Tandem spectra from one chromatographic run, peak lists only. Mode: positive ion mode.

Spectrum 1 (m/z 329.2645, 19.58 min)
83.098  7
96.980  5
101.063  15
121.080  10
130.988  49
174.974  7
181.043  6
187.107  8
193.089  9
202.967  13
207.102  11
209.054  100
211.194  26
229.210  14
251.045  28
252.935  83
255.135  5
268.134  17
269.083  19
281.254  12
287.154  27
311.260  35

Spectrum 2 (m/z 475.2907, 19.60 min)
283.310  26
355.216  2
363.220  9
414.126  2
415.081  4
419.200  100
420.106  3
457.396  13

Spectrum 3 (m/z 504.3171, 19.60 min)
93.069  6
95.084  13
97.100  5
100.111  6
104.105  10
108.043  12
109.100  10
121.099  12
123.115  6
124.998  62
135.115  12
149.130  5
163.013  95
174.125  10
181.023  34
184.071  31
265.249  8
283.259  17
309.274  8
363.284  18
375.167  16
445.265  100

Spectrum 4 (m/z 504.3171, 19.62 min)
363.311  39
445.341  5
486.335  31
487.311  100
495.855  5

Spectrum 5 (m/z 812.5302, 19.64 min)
208.006  92
454.281  3
455.018  3
508.282  5
558.417  5
605.562  100
614.115  3
627.655  50
645.587  7
709.309  5
714.710  58
725.536  97
726.218  11
727.342  19
732.773  3
738.304  3
749.772  3
755.202  3
756.672  6
768.660  4
794.644  12
795.553  9

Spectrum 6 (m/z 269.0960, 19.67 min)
97.083  2
137.148  2
149.126  3
153.107  3
155.140  4
163.139  3
181.196  3
191.059  3
205.233  3
209.190  8
219.275  2
223.244  5
227.172  3
233.209  20
237.216  8
241.186  3
250.236  2
251.201  100
252.244  5

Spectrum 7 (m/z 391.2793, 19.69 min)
113.083  33
149.061  95
149.858  2
166.952  32
193.137  3
195.132  4
261.169  37
265.278  2
267.172  4
269.190  6
270.269  6
277.281  3
279.137  100
289.261  3
331.173  8
333.271  6
347.271  3
349.247  5
350.158  6
356.359  5
373.383  31
374.324  5

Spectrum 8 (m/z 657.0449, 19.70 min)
325.193  12
391.092  30
411.411  8
441.182  9
467.321  8
478.755  8
538.308  7
572.156  11
597.083  48
598.426  17
599.377  7
600.345  46
601.376  8
605.536  15
610.794  9
613.461  13
616.081  11
620.438  7
626.488  14
638.458  43
639.534  100
640.342  7

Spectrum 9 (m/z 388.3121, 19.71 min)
133.084  6
160.025  3
180.788  2
254.240  2
269.243  100
328.954  7
329.955  6

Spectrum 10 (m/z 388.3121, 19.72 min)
147.016  3
208.153  3
254.131  3
255.312  4
260.267  3
269.187  100
300.257  3
326.296  2
328.186  18
330.060  2
332.241  7
333.155  2
343.244  5
344.214  3
345.373  5
346.364  7
347.310  11
370.372  36
371.197  64

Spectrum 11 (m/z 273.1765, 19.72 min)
95.084  1
116.966  17
133.099  1
147.116  1
161.130  1
170.906  1
189.161  1
212.951  1
217.155  1
231.918  1
232.924  1
233.069  1
244.063  1
254.279  1
254.999  1
255.171  3
255.209  1
273.177  100

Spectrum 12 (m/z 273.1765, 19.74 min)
145.065  5
153.137  6
173.189  13
183.074  14
193.191  19
213.189  24
214.264  18
227.918  16
231.171  38
243.155  7
245.120  48
246.110  18
255.281  100

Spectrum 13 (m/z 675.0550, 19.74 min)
104.106  5
133.084  3
184.070  100
185.074  4
278.308  2
283.014  23
331.082  3
332.082  2
335.093  2
387.142  4
388.149  3
389.138  5
393.332  6
505.087  2
507.087  8
561.146  3
562.152  20
563.145  38
618.213  11
619.208  23
657.044  31
675.054  64

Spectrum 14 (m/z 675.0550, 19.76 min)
184.008  5
283.079  3
615.110  6
618.311  15
619.265  14
643.087  5
657.026  100
657.659  6

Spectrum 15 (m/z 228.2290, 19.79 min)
89.948  9
114.054  7
138.997  4
141.127  20
150.966  4
156.021  12
170.146  14
172.027  6
186.982  28
191.804  31
193.211  21
200.105  9
210.129  100
211.160  36

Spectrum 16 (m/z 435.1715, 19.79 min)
98.983  12
207.171  2
207.973  4
208.981  3
210.947  3
223.975  9
224.976  100
431.140  3
433.155  14
435.171  38

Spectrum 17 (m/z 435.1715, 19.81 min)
193.114  2
207.065  4
208.887  5
210.998  5
212.868  4
229.010  25
267.142  3
321.012  32
322.983  100
323.820  3
324.917  48
351.147  4
377.274  5
379.181  26
392.309  5
399.333  2
415.141  21
416.168  2
417.333  20
427.030  7
431.241  10
433.184  89

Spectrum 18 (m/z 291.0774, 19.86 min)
109.093  3
133.175  4
135.119  2
151.115  11
167.078  5
177.045  3
179.163  20
180.166  2
189.200  3
207.226  6
219.184  3
231.136  14
233.191  3
235.092  17
246.211  2
247.157  6
249.230  10
255.173  9
262.014  3
264.095  2
273.107  100
274.097  18

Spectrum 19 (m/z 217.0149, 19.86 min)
111.042  2
114.090  3
115.049  1
120.980  1
133.099  1
138.991  4
147.115  1
148.986  1
155.068  7
157.095  3
158.945  1
158.994  1
161.094  1
161.130  1
173.078  5
174.968  1
175.983  1
177.006  9
187.001  3
199.094  1
217.015  100

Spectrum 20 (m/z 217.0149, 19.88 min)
110.973  3
129.065  5
145.020  3
149.994  2
155.104  27
157.110  100
159.149  5
161.121  4
171.092  4
173.117  29
175.007  9
175.994  24
199.142  31

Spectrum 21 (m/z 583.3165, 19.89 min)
92.130  4
95.084  10
97.894  4
98.983  16
109.099  7
115.901  5
122.924  5
155.008  100
167.103  6
176.826  4
184.070  6
219.171  17
231.249  5
273.178  13
319.966  4
341.300  52
388.279  4
426.458  4
464.563  5
471.128  11
473.129  6
527.088  10

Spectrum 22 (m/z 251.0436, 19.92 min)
117.042  16
121.137  6
123.113  13
135.086  8
139.038  7
163.124  4
170.210  8
175.033  49
176.005  5
177.171  5
181.199  6
193.186  8
195.248  8
205.048  17
207.175  9
208.080  7
215.135  29
219.081  4
223.042  7
232.190  4
233.183  100
234.172  6

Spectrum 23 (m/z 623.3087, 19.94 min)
282.981  9
381.347  4
443.225  100
605.326  15

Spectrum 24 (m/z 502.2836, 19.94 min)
120.965  51
145.996  5
164.006  63
195.000  4
339.285  100
361.266  11
441.232  3
459.242  78
502.282  7

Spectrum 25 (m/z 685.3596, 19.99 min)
341.067  10
342.116  26
355.098  20
356.137  23
357.309  7
429.196  49
430.125  100
435.207  10
457.214  8
562.342  7
586.465  8
624.331  55
625.521  10
641.413  7
642.784  8
649.452  7
652.292  7
655.360  8
658.267  8
664.579  6
667.403  32
668.460  13

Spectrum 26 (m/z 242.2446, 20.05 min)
98.134  4
116.063  6
164.118  3
165.087  6
182.061  16
183.119  6
186.172  16
192.154  4
195.082  2
197.044  4
200.103  18
200.881  11
206.117  14
207.172  4
214.139  10
224.283  100
225.183  66

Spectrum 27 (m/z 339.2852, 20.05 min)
93.069  3
95.084  13
97.064  2
97.100  10
107.084  5
109.100  10
111.079  2
111.115  5
121.099  13
123.115  4
125.094  2
135.115  12
137.131  2
139.110  2
149.130  7
151.146  2
153.125  2
163.146  4
177.161  2
247.238  5
265.249  6
339.284  100

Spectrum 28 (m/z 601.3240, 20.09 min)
95.085  10
107.048  18
107.084  14
109.099  8
121.099  6
135.078  17
159.113  7
163.109  20
184.070  23
202.973  7
219.171  100
227.206  6
248.964  40
262.046  16
264.093  15
273.175  11
282.104  11
382.786  6
456.759  7
522.579  7
568.495  6
570.736  7

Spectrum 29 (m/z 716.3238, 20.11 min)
98.035  7
99.043  57
101.021  6
101.058  14
103.038  8
109.098  7
117.053  18
133.084  22
184.071  100
211.067  5
224.811  7
325.957  6
387.712  6
532.358  12
533.814  7
641.421  8

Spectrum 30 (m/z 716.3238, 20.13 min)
426.250  8
484.592  6
503.398  20
524.244  8
542.139  36
586.396  6
640.751  10
642.342  8
655.255  9
656.851  58
658.399  44
660.361  9
663.122  9
670.344  7
672.509  9
679.669  6
680.289  18
681.472  23
698.295  26
699.526  100
702.475  9
707.220  14

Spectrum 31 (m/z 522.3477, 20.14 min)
104.106  32
184.071  100
504.337  6
522.347  11

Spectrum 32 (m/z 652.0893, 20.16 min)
115.074  49
125.058  6
132.061  3
143.068  100
163.110  7
171.062  24
180.129  3
184.071  39
207.973  4
219.171  50
220.174  24
223.848  3
398.729  3
400.992  5
509.611  3
524.262  4
547.045  9
574.339  3
596.253  17
616.085  3

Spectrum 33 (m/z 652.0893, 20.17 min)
171.100  11
219.163  2
595.341  5
596.297  4
634.318  10
635.102  100

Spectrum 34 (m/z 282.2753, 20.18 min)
109.118  3
111.073  3
123.151  4
124.968  2
135.155  7
167.166  4
191.180  3
198.036  2
219.015  2
247.312  13
252.240  100
264.260  79
265.266  46

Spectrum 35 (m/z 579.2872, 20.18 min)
117.008  17
147.018  11
147.115  47
163.013  18
217.014  14
279.014  20
279.110  11
309.023  17
327.034  21
331.126  11
372.994  11
377.086  11
387.186  11
391.005  100
409.110  19
433.147  16
441.348  74
465.174  14
467.036  13
519.297  29
520.300  12
523.097  27

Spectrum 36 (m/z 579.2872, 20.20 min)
217.027  2
308.964  2
335.188  3
385.088  3
390.980  13
409.099  8
433.291  3
441.390  21
449.412  2
465.175  100
467.224  9
519.377  16
520.399  7
521.331  14
523.150  40
524.175  5
547.404  2
549.187  8
560.590  4
561.401  7
562.370  3

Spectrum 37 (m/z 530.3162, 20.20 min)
91.053  10
93.069  16
95.084  19
105.068  10
107.084  12
109.100  9
117.068  4
119.084  12
121.099  15
123.115  4
131.084  7
133.099  11
135.115  10
145.099  5
147.115  6
161.130  4
201.109  6
203.176  4
283.259  5
284.262  6
358.305  6
389.299  100

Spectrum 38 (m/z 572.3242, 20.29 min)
146.980  100
184.070  5
367.279  32
389.261  10
445.265  4
467.246  23
504.337  4
513.251  29
526.319  3
572.323  10

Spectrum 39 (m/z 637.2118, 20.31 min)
169.044  6
184.070  100
185.074  12
197.075  14
337.019  49
340.948  5
381.149  12
388.651  5
393.081  43
395.159  10
409.179  6
427.272  5
441.315  6
463.295  40
469.111  8
469.340  8
477.314  9
491.327  34
525.172  70
581.234  77
602.542  6
621.583  5

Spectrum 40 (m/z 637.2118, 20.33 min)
184.061  11
283.091  4
381.164  5
409.044  8
449.346  10
463.309  10
464.298  5
477.322  14
491.445  49
505.413  7
513.500  22
535.353  5
577.355  6
580.356  6
581.270  100
581.963  5
605.487  5
615.462  6
618.612  9
619.370  18
620.539  8
628.360  13

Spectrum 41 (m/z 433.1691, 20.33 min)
98.983  49
109.100  2
147.115  2
189.161  3
205.971  3
206.979  3
207.171  4
208.950  10
210.947  14
222.973  100
224.976  6
244.994  3
320.915  2
321.024  3
377.086  6
429.137  4
431.153  17
433.175  44

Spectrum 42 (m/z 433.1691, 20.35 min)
207.190  4
208.898  7
210.915  8
238.963  5
245.067  2
279.115  4
295.227  3
318.940  18
320.847  100
321.815  3
322.869  80
335.135  2
375.204  2
377.127  15
413.196  3
415.257  11
416.311  6
430.275  5
431.178  18

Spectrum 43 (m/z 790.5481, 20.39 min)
183.986  6
273.148  13
465.111  7
562.603  10
591.371  16
602.483  8
605.524  99
664.373  7
687.373  12
691.612  6
693.586  8
696.410  5
703.369  9
721.370  6
731.561  21
734.591  11
761.400  25
768.582  8
772.241  5
773.725  15
774.928  16
790.548  100

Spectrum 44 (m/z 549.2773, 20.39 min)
104.107  4
105.032  3
114.063  3
120.090  3
120.965  7
128.895  3
178.074  3
184.070  29
185.074  4
189.985  5
194.997  3
197.190  3
207.995  33
208.998  5
342.304  20
400.056  3
443.245  5
444.249  24
461.257  23
462.260  100
531.284  3

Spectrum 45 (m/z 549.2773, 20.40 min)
184.070  12
208.009  13
321.274  6
435.279  13
443.346  42
444.283  59
461.334  26
462.375  59
473.397  7
489.353  8
490.550  11
491.392  23
493.298  38
503.482  7
513.483  15
514.362  37
517.486  7
519.486  12
530.362  21
531.312  100
532.352  18
540.846  18

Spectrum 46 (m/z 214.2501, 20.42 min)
114.044  24
128.111  6
141.109  11
154.157  10
156.163  10
157.134  16
158.007  100
161.192  4
172.037  6
173.209  9
178.131  16
179.183  9
185.172  6
186.958  6
196.136  93
197.076  31

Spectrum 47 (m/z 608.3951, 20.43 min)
124.998  3
128.068  3
133.084  4
168.061  11
184.070  100
273.176  8
352.130  9
462.312  12
463.294  8
547.867  2

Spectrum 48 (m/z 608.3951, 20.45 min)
184.084  26
370.237  2
424.201  3
462.357  4
463.407  3
465.310  5
467.547  4
488.433  4
520.240  3
523.364  14
544.296  3
548.293  5
550.130  3
551.010  3
552.298  6
564.364  4
565.531  4
576.440  5
578.483  7
590.412  41
591.408  41
608.398  100

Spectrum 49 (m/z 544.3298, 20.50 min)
104.106  49
146.980  13
339.284  7
485.257  100
488.159  4
544.329  8

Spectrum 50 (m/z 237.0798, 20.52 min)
116.966  79
134.977  11
152.987  3
195.033  100
227.922  2
237.082  6

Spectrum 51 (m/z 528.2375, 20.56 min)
95.048  17
95.085  4
97.100  76
104.105  7
106.049  6
109.100  6
111.115  67
122.070  5
123.116  6
125.131  26
133.084  15
139.146  10
163.110  3
177.108  3
193.192  4
195.207  10
201.109  90
204.150  3
281.187  3
283.259  100
385.255  3
435.168  3

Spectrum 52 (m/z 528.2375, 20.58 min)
111.114  4
125.081  3
139.136  3
195.136  46
201.064  3
255.098  3
269.137  9
283.258  24
297.188  9
311.150  4
327.257  3
328.255  2
329.204  3
343.382  5
353.141  100
387.274  5
447.199  4
468.171  2
510.370  54
511.254  90
512.248  2

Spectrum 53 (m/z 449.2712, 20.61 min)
91.053  21
97.003  2
109.075  3
115.053  5
117.008  23
117.068  100
147.018  10
149.033  3
161.093  3
162.097  5
165.029  7
175.012  3
179.044  3
193.098  18
213.005  3
243.014  19
255.134  54
273.176  8
360.894  2
361.089  3
409.781  10
417.152  3

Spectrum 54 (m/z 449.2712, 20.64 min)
146.987  9
165.008  2
193.144  7
233.186  3
239.162  3
242.936  58
255.128  100
273.215  7
340.297  3
364.292  2
365.271  2
375.241  3
389.269  5
391.311  3
392.389  3
393.185  45
404.788  2
406.264  2
417.235  11
421.146  3
431.271  26
432.205  3

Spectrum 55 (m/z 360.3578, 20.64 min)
91.053  2
119.084  83
136.110  3
240.265  34
242.281  2
320.850  2
360.358  100

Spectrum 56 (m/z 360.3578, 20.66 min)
119.033  46
136.088  3
240.231  100
242.293  5
342.202  5
343.278  3

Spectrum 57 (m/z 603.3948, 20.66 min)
95.084  100
97.100  43
104.106  27
107.084  17
109.100  74
111.115  21
121.100  30
123.115  57
123.143  13
135.115  49
137.130  12
204.204  12
251.799  14
263.233  22
265.247  24
267.935  18
386.163  34
496.198  12
507.035  20
508.029  28
533.286  13
572.179  13

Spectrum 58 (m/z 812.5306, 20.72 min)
207.922  63
342.986  3
450.351  3
454.188  9
459.159  18
460.182  12
461.172  14
605.669  61
627.623  49
645.739  7
712.204  3
714.736  36
715.359  3
725.527  100
727.446  4
752.294  6
754.725  5
774.257  3
776.392  5
794.664  12
795.599  8
808.062  3

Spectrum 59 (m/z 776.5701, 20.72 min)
101.971  5
122.011  4
184.070  100
185.074  8
199.941  5
234.208  5
253.872  5
312.003  15
330.014  21
335.147  5
371.726  5
399.072  16
401.168  5
424.133  7
433.115  9
438.166  4
462.715  5
465.235  8
482.763  6
658.762  6

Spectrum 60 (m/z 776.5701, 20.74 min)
184.204  8
311.970  9
465.221  5
477.285  10
489.264  5
591.618  100
592.613  5
634.532  7
636.330  11
653.587  5
664.015  9
678.543  6
689.316  6
694.497  6
713.222  6
717.481  8
722.154  6
732.922  13
733.897  6
758.521  24
759.406  10
762.338  6

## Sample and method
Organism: Homo sapiens
Instrument: LTQ Orbitrap Velos
Method: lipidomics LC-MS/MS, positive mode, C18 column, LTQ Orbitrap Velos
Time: 48 h
Strain: Calu-3
Material: cultured lung cells, lipid extract
Extract: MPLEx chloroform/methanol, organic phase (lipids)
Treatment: pandemic H1N1 influenza virus (Cal04)
Study: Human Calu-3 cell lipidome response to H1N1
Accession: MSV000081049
